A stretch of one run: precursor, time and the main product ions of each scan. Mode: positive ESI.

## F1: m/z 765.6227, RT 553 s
MZ | Height
81.0662 | 1
105.0373 | 1
119.0862 | 1
147.1143 | 1
149.1061 | 1
186.0723 | 1
188.1049 | 1
229.1215 | 1
245.1919 | 1
250.1405 | 1
253.1504 | 1
254.9775 | 1
283.2586 | 1
284.2671 | 2
295.2575 | 1
296.2482 | 1
309.1947 | 1
309.2902 | 1
311.2893 | 2
312.3004 | 3
407.3034 | 1
449.3582 | 1
506.5052 | 1
623.5880 | 1
722.0197 | 1
751.6577 | 1
763.7180 | 1
765.6212 | 100

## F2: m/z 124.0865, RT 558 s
MZ | Height
123.7899 | 11
123.8625 | 6
123.9640 | 27
124.0864 | 100
124.2862 | 6

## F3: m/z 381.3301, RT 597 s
MZ | Height
115.0302 | 2
127.0329 | 2
129.0477 | 29
129.8282 | 4
130.0500 | 7
131.0245 | 3
143.1174 | 1
143.1311 | 2
145.0428 | 17
167.0655 | 2
194.0789 | 2
257.9565 | 2
291.2366 | 2
293.2408 | 2
319.2630 | 2
347.2798 | 2
363.3161 | 5
364.3288 | 2
365.3003 | 4
367.3044 | 2
379.1977 | 2
381.3305 | 100

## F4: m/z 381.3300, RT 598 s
MZ | Height
77.0043 | 2
81.0732 | 3
93.0720 | 3
113.0158 | 4
117.0760 | 4
121.0203 | 2
123.0785 | 3
129.0465 | 34
130.0393 | 2
131.0304 | 4
132.0291 | 3
145.0430 | 11
147.0232 | 2
165.0477 | 2
167.0667 | 8
205.1557 | 3
345.2695 | 4
361.3041 | 2
363.3169 | 3
377.2545 | 2
381.3302 | 100

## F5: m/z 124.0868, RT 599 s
MZ | Height
121.9704 | 5
124.0864 | 100

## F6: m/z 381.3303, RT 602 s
MZ | Height
77.0064 | 1
86.1061 | 2
111.0358 | 2
113.0175 | 1
118.0312 | 1
129.0469 | 32
130.0441 | 2
131.0281 | 6
145.0426 | 17
147.0202 | 2
151.0896 | 1
153.0557 | 2
155.0171 | 2
167.0622 | 1
220.0293 | 2
277.2275 | 2
338.3004 | 1
340.3501 | 1
343.2593 | 1
346.2799 | 1
346.6604 | 2
347.2886 | 2
362.3285 | 2
363.3217 | 1
364.3167 | 3
365.3104 | 4
379.2395 | 1
381.3295 | 100

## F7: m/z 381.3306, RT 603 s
MZ | Height
106.0780 | 2
111.0357 | 1
115.0288 | 3
129.0469 | 42
130.0517 | 3
131.0295 | 4
131.0450 | 2
135.0797 | 2
137.1311 | 2
145.0443 | 11
146.0449 | 5
155.0673 | 3
175.1142 | 2
219.2186 | 2
235.1027 | 2
245.1948 | 2
267.1429 | 2
326.2599 | 1
345.2729 | 3
347.2807 | 3
361.3116 | 2
363.3186 | 9
364.3184 | 5
365.3172 | 2
366.3409 | 1
379.1740 | 2
379.2674 | 1
381.3283 | 100

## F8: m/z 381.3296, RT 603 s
MZ | Height
108.0522 | 2
111.0384 | 2
113.0139 | 4
127.0375 | 2
127.0597 | 2
129.0485 | 31
131.0260 | 2
133.0250 | 2
145.0434 | 17
146.0435 | 2
153.0403 | 2
164.0703 | 2
167.0689 | 2
169.1001 | 1
180.1034 | 2
203.1424 | 2
280.1445 | 2
289.2196 | 2
293.9908 | 1
337.8383 | 2
343.0386 | 2
346.2707 | 2
347.2914 | 2
363.3180 | 6
365.3014 | 3
365.3344 | 3
379.1955 | 2
381.3296 | 100

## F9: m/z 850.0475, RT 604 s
MZ | Height
117.0896 | 3
175.9878 | 2
182.9665 | 3
230.9258 | 2
236.9566 | 2
243.9433 | 5
245.9338 | 8
246.9210 | 5
247.9328 | 4
266.9282 | 2
299.9257 | 4
313.2833 | 1
319.9318 | 3
337.9477 | 2
340.9276 | 2
451.9498 | 3
523.9514 | 2
543.9586 | 3
563.9632 | 5
583.9694 | 2
655.9687 | 2
675.9783 | 9
676.9842 | 2
693.9966 | 3
808.0002 | 100
809.0101 | 14
810.0021 | 3
850.0483 | 11

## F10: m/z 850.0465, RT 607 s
MZ | Height
175.9870 | 6
183.9544 | 2
192.1010 | 2
212.9172 | 3
243.9439 | 2
245.9364 | 9
246.9145 | 5
247.9350 | 6
248.9124 | 2
297.2384 | 3
299.2597 | 15
299.9251 | 4
313.2751 | 2
319.9315 | 4
471.9569 | 3
523.4799 | 4
523.9443 | 3
524.4640 | 2
563.9647 | 5
583.9844 | 3
655.9663 | 3
675.9836 | 16
693.9861 | 7
695.9930 | 2
807.9986 | 100
809.0015 | 12
810.0008 | 2
850.0449 | 20

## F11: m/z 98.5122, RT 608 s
MZ | Height
78.0021 | 11
86.0066 | 17
87.0041 | 97
87.0427 | 9
90.9452 | 7
96.0103 | 100

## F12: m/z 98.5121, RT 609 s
MZ | Height
86.0090 | 14
87.0049 | 13
87.0772 | 3
88.9536 | 7
90.9472 | 7
94.9991 | 4
95.1177 | 3
96.0098 | 100
97.0034 | 6

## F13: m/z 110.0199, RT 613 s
MZ | Height
77.9991 | 2
82.9913 | 4
87.0052 | 100
88.0270 | 5
95.0101 | 14
96.0097 | 64
96.0424 | 3
96.0695 | 4
97.0119 | 11
97.0272 | 9
98.9502 | 5
99.0137 | 13
99.9473 | 5
100.9432 | 5
104.0171 | 4
105.0144 | 12
105.8971 | 4
106.0146 | 4
107.0181 | 6
108.0169 | 4

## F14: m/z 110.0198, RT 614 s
MZ | Height
79.0193 | 5
80.9462 | 2
86.0053 | 4
87.0051 | 31
88.0058 | 2
95.0114 | 3
96.0096 | 100
97.0110 | 11
98.0153 | 4
98.9485 | 2
99.0157 | 8
99.9529 | 2
100.8732 | 3
105.0155 | 22
106.0142 | 12
106.9606 | 2

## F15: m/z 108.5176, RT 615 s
MZ | Height
80.9383 | 11
86.0060 | 26
86.0638 | 6
87.0075 | 56
87.0603 | 6
90.9067 | 10
91.9664 | 5
95.0105 | 17
96.0099 | 100
97.0093 | 9
97.9564 | 7
98.0127 | 12
98.9473 | 7
99.1278 | 4
104.0172 | 10
105.0094 | 13
106.0144 | 24
107.0174 | 8

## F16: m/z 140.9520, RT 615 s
MZ | Height
80.9322 | 18
85.9486 | 14
97.9679 | 12
98.9921 | 13
99.0633 | 12
103.9530 | 10
108.9650 | 13
111.9644 | 21
112.0080 | 12
113.9615 | 36
114.9782 | 9
115.9795 | 38
116.0060 | 14
116.9701 | 42
117.9609 | 19
117.9780 | 19
118.0223 | 14
118.9673 | 78
120.9648 | 8
126.0249 | 17
126.9685 | 18
127.9772 | 12
129.9790 | 13
130.9542 | 10
131.9734 | 99
132.9596 | 17
137.0134 | 11
140.9520 | 100

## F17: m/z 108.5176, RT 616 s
MZ | Height
74.9964 | 5
77.9990 | 3
85.9723 | 2
86.0064 | 23
87.0046 | 55
87.8796 | 3
88.9733 | 3
93.0201 | 3
95.0126 | 37
95.0948 | 3
96.0091 | 100
97.0085 | 23
98.0138 | 34
104.0154 | 7
105.0140 | 18
106.0158 | 33

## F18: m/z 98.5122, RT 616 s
MZ | Height
74.9351 | 2
86.0070 | 1
87.0045 | 28
88.0048 | 9
90.9450 | 1
92.9470 | 4
95.0102 | 2
95.9821 | 1
96.0090 | 36
97.0102 | 100

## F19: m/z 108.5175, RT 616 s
MZ | Height
86.0072 | 34
87.0045 | 67
88.0074 | 20
89.0012 | 4
89.9513 | 4
95.0100 | 30
95.0317 | 5
96.0095 | 82
97.0103 | 57
97.1232 | 5
97.9495 | 5
98.0127 | 78
98.1193 | 4
98.9370 | 4
102.8555 | 5
105.0145 | 16
106.0142 | 100

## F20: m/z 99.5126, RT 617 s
MZ | Height
74.9373 | 3
78.9998 | 2
87.0046 | 7
88.0053 | 16
89.0021 | 7
90.9469 | 1
92.9473 | 2
94.9433 | 1
96.0094 | 10
97.0099 | 100
98.0078 | 24

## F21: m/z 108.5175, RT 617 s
MZ | Height
86.0058 | 19
87.0044 | 83
88.0041 | 20
88.0246 | 7
89.0019 | 7
90.9477 | 12
95.0129 | 43
95.0308 | 10
96.0100 | 100
97.0099 | 56
98.0150 | 48
99.9486 | 8
104.0171 | 15
105.0139 | 13
105.9026 | 5
106.0153 | 52
107.0143 | 35

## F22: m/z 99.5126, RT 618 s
MZ | Height
74.9368 | 3
78.9987 | 1
84.9434 | 1
87.0045 | 14
88.0048 | 18
89.0040 | 4
90.9470 | 2
92.9479 | 4
96.0099 | 20
97.0098 | 100
98.0078 | 22

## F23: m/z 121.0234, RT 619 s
MZ | Height
78.9311 | 55
80.9306 | 11
84.9482 | 21
86.9408 | 18
88.0237 | 100
88.9525 | 20
91.9622 | 11
95.9516 | 20
97.0109 | 55
97.0288 | 22
98.0166 | 29
99.8992 | 19
106.0137 | 34
106.0358 | 26
106.9612 | 38
107.0099 | 56
109.0214 | 22
109.9568 | 23
110.0175 | 19
111.0346 | 19
111.9654 | 26
112.9683 | 49
114.9545 | 20
115.9633 | 20
117.9596 | 20
118.9666 | 88

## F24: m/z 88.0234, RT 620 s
MZ | Height
74.9391 | 36
76.9347 | 16
86.0068 | 100

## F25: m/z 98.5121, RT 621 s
MZ | Height
76.9903 | 1
77.9984 | 1
86.0069 | 4
86.9711 | 1
87.0045 | 62
87.0807 | 1
87.1039 | 3
88.0056 | 2
88.0231 | 6
90.9488 | 4
95.0104 | 3
95.0978 | 1
96.0094 | 100
96.8550 | 1
97.0097 | 18

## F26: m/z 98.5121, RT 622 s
MZ | Height
77.9991 | 2
87.0039 | 61
87.0298 | 1
88.0055 | 2
88.0235 | 5
90.9472 | 6
95.0107 | 5
95.9673 | 1
96.0094 | 100
97.0091 | 10

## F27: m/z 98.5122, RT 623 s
MZ | Height
78.0012 | 2
86.0061 | 5
87.0044 | 69
87.0964 | 3
87.1189 | 1
88.0035 | 4
88.0245 | 7
90.9478 | 6
91.9526 | 1
95.0119 | 4
95.0311 | 1
96.0091 | 100
97.0095 | 9

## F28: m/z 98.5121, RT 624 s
MZ | Height
79.0200 | 1
86.0054 | 3
87.0045 | 52
88.0052 | 5
88.0247 | 6
90.9477 | 6
95.0112 | 2
96.0095 | 100
96.0856 | 3
97.0103 | 9

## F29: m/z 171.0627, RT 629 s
MZ | Height
78.9968 | 5
89.9365 | 2
102.9667 | 3
105.9531 | 2
107.9507 | 3
110.1036 | 2
113.9610 | 5
120.0239 | 2
125.9629 | 5
130.0046 | 4
130.9654 | 5
131.9327 | 2
131.9724 | 2
143.9731 | 2
144.0088 | 2
146.9805 | 4
147.9426 | 2
148.0168 | 9
148.9771 | 19
149.9794 | 2
150.0125 | 4
154.9781 | 3
155.9825 | 2
156.9771 | 2
159.9825 | 3
161.0437 | 3
167.9667 | 2
171.0608 | 100

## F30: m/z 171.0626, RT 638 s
MZ | Height
85.0632 | 3
90.9021 | 3
97.0094 | 6
100.9445 | 2
102.0146 | 2
111.0802 | 3
113.9609 | 2
117.9425 | 2
120.0204 | 2
122.0202 | 2
125.9596 | 13
127.0752 | 2
131.9436 | 2
131.9684 | 6
142.9763 | 2
143.9566 | 4
146.9492 | 2
146.9760 | 2
148.0143 | 4
148.9779 | 14
149.0359 | 4
151.0084 | 3
151.9779 | 3
153.1326 | 2
155.9777 | 3
159.9006 | 3
159.9675 | 3
171.0618 | 100

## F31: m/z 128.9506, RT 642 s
MZ | Height
84.9593 | 16
85.9441 | 13
86.9531 | 5
88.9670 | 12
97.0098 | 13
108.9566 | 14
114.9689 | 89
125.0008 | 14
125.9641 | 17
128.9523 | 100

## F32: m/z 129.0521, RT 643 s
MZ | Height
88.9500 | 12
89.9383 | 10
97.0078 | 17
107.9836 | 13
111.9665 | 12
114.9691 | 21
115.0056 | 4
115.0205 | 6
118.9697 | 20
119.9753 | 11
126.9678 | 8
129.0519 | 100

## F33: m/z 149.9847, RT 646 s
MZ | Height
76.9984 | 16
87.0459 | 52
89.0593 | 100
93.0730 | 17
96.9431 | 8
108.9140 | 6
122.0181 | 38
126.9200 | 5
126.9705 | 20
129.9632 | 14
131.0695 | 13
131.9700 | 14
132.1065 | 9
132.9773 | 12
133.0248 | 9
133.0712 | 14
135.1223 | 8
139.9798 | 12
140.9539 | 20
144.9832 | 25
146.0246 | 20
149.9857 | 10

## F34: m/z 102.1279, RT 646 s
MZ | Height
74.9357 | 10
79.0198 | 18
79.0573 | 10
84.0890 | 5
88.0238 | 87
96.8884 | 5
97.0284 | 78
97.1331 | 6
102.1287 | 100

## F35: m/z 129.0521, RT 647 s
MZ | Height
75.0428 | 15
86.9452 | 11
87.0439 | 13
88.9693 | 17
100.9427 | 20
111.9670 | 18
114.9707 | 100
116.9729 | 31
118.9691 | 18
125.9629 | 27
126.9682 | 21
129.0502 | 75

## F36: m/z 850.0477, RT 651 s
MZ | Height
175.9877 | 2
212.9148 | 6
225.9329 | 3
234.9675 | 3
243.9393 | 3
245.9352 | 6
248.9223 | 3
254.9706 | 4
268.9234 | 3
297.9289 | 3
299.9303 | 2
319.9332 | 2
328.8919 | 2
337.9504 | 3
358.9291 | 2
359.9467 | 3
451.9450 | 3
469.9537 | 2
563.9636 | 3
655.9904 | 3
675.9801 | 8
676.9969 | 4
693.9841 | 7
807.8760 | 2
808.0013 | 100
809.0016 | 19
810.0186 | 2
850.0467 | 16

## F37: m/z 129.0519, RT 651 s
MZ | Height
78.9941 | 22
97.0068 | 13
104.9567 | 12
105.9574 | 14
114.9717 | 80
118.9654 | 8
119.0064 | 9
119.9722 | 11
122.9673 | 28
124.9542 | 18
127.0129 | 18
129.0509 | 100

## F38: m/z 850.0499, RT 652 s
MZ | Height
165.9710 | 2
167.9404 | 3
193.9987 | 2
218.9789 | 2
234.9602 | 2
241.9430 | 3
245.9368 | 13
246.9239 | 10
248.9296 | 3
315.9432 | 3
319.9325 | 3
322.2425 | 2
324.9361 | 5
339.9429 | 2
355.9153 | 2
359.9416 | 3
431.9438 | 2
473.6574 | 2
543.9649 | 2
563.9719 | 6
655.9636 | 3
675.9858 | 13
693.9875 | 2
695.9845 | 4
744.0516 | 2
808.0002 | 100
809.0000 | 21
850.0497 | 14

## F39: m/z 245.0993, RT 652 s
MZ | Height
90.9425 | 8
127.9793 | 13
135.9480 | 10
141.9780 | 13
145.9623 | 10
146.9774 | 6
147.1160 | 8
150.9724 | 15
153.9604 | 13
154.0542 | 8
160.9943 | 8
170.9005 | 7
173.0072 | 12
190.9593 | 10
198.8967 | 10
198.9823 | 10
203.0372 | 21
209.1593 | 7
210.9302 | 11
215.8986 | 10
221.0120 | 7
222.9176 | 6
223.9060 | 10
225.0267 | 15
226.8841 | 9
232.9126 | 15
239.0403 | 7
245.0995 | 100

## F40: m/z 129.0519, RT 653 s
MZ | Height
111.0761 | 7
113.9649 | 8
114.9714 | 48
115.9735 | 14
116.9709 | 12
121.0326 | 22
124.9767 | 7
125.0007 | 15
127.0344 | 16
129.0520 | 100

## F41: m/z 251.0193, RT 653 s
MZ | Height
105.0692 | 13
105.9625 | 15
113.9862 | 17
114.9493 | 17
117.9331 | 14
119.0573 | 15
129.9791 | 14
133.9676 | 42
136.0770 | 16
162.9871 | 16
166.9540 | 17
176.9823 | 24
180.9389 | 14
192.0126 | 19
195.9865 | 15
203.8950 | 15
205.0110 | 36
205.9303 | 21
210.9902 | 15
213.8813 | 15
221.0188 | 24
222.0155 | 57
223.0265 | 100
238.9466 | 15
244.9314 | 14
245.9646 | 14
246.0378 | 15
246.9431 | 18

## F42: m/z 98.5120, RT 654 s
MZ | Height
86.0070 | 3
87.0044 | 80
87.0406 | 2
87.0827 | 1
90.9483 | 10
93.9157 | 1
95.0109 | 9
96.0094 | 100
97.0097 | 8

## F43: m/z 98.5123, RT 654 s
MZ | Height
74.9543 | 1
78.0029 | 1
81.0728 | 1
83.9302 | 2
86.0082 | 2
86.0268 | 2
87.0042 | 41
88.0230 | 5
90.0080 | 1
90.9474 | 14
92.9518 | 1
95.0107 | 2
96.0096 | 100
97.0093 | 3

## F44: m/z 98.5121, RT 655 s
MZ | Height
74.9531 | 1
77.9986 | 1
78.0632 | 2
86.0064 | 2
87.0048 | 44
87.1232 | 2
88.0017 | 2
88.0216 | 3
90.9472 | 10
93.0194 | 2
93.9762 | 2
95.0129 | 7
96.0093 | 100
97.0092 | 3

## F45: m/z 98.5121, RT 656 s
MZ | Height
77.9991 | 3
86.0057 | 4
86.9202 | 2
86.9778 | 1
87.0040 | 68
88.0227 | 2
90.9473 | 6
95.0109 | 7
96.0095 | 100
97.0110 | 5

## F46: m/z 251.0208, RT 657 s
MZ | Height
92.9542 | 13
133.9708 | 43
140.0093 | 12
148.9879 | 10
150.9765 | 11
151.9874 | 8
158.0498 | 15
160.9811 | 12
169.9743 | 11
177.9816 | 10
194.1316 | 10
195.8565 | 17
200.9823 | 9
201.8785 | 8
203.9381 | 13
205.0154 | 100
205.1457 | 14
206.0200 | 14
206.9770 | 14
207.0152 | 10
222.0130 | 18
223.0200 | 31
226.9464 | 16
226.9805 | 11
228.0229 | 9
229.0548 | 11
229.9266 | 9
231.0311 | 9

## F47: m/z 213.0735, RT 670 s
MZ | Height
79.0558 | 12
84.9591 | 40
89.0581 | 17
90.9047 | 15
96.0893 | 16
108.9707 | 10
113.0642 | 16
139.9908 | 13
141.9550 | 13
143.9920 | 29
146.9753 | 20
149.9409 | 12
158.9897 | 15
162.0088 | 41
163.0579 | 21
167.9491 | 12
168.9549 | 12
177.1145 | 12
180.0159 | 13
184.9308 | 14
195.1211 | 51
196.9205 | 11
201.9217 | 14
202.9463 | 14
204.9478 | 10
206.9369 | 12
208.0041 | 18
213.0747 | 100

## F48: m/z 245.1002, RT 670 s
MZ | Height
114.9715 | 10
127.0729 | 8
127.9801 | 14
129.9555 | 11
131.0850 | 8
149.0305 | 8
163.0182 | 8
171.9445 | 10
173.0990 | 7
177.9871 | 12
190.9300 | 12
194.0131 | 17
195.9838 | 7
198.9834 | 8
202.9648 | 12
205.9342 | 19
218.0243 | 8
219.1518 | 11
221.9837 | 18
235.8672 | 9
238.8646 | 10
243.0242 | 8
245.0993 | 100

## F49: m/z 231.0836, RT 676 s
MZ | Height
79.0588 | 15
105.0677 | 8
123.1161 | 14
128.9533 | 7
132.9815 | 8
149.9805 | 7
153.9442 | 10
154.9454 | 7
164.9827 | 5
168.9503 | 8
171.0820 | 7
172.0861 | 10
182.9929 | 13
183.0689 | 14
184.9299 | 11
185.0855 | 9
188.9240 | 9
204.9496 | 9
209.0434 | 10
212.9236 | 11
213.0154 | 9
213.9215 | 8
220.9461 | 8
231.0828 | 100

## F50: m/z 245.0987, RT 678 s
MZ | Height
109.0641 | 9
111.1215 | 7
115.9763 | 8
126.0419 | 8
129.9694 | 5
130.9676 | 5
135.8686 | 6
152.0697 | 7
166.9869 | 5
174.9495 | 7
176.1530 | 5
180.9296 | 9
184.1721 | 7
203.9708 | 7
206.9364 | 15
207.0132 | 3
209.1137 | 11
222.9973 | 7
226.1423 | 8
226.9082 | 8
235.0548 | 3
245.0973 | 100

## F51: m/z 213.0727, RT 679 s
MZ | Height
84.9601 | 44
89.0614 | 100
128.0804 | 22
133.9795 | 21
141.0617 | 22
147.9379 | 23
149.9413 | 51
162.0106 | 20
165.9562 | 24
167.0316 | 33
167.9493 | 85
169.0374 | 22
169.9390 | 26
170.9159 | 36
172.9540 | 40
179.0017 | 12
186.7797 | 39
188.9214 | 32
195.1221 | 68
196.1354 | 29
213.0731 | 94

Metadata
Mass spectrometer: maXis
Run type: blank
Dataset: AMG 500 09202016
Tags: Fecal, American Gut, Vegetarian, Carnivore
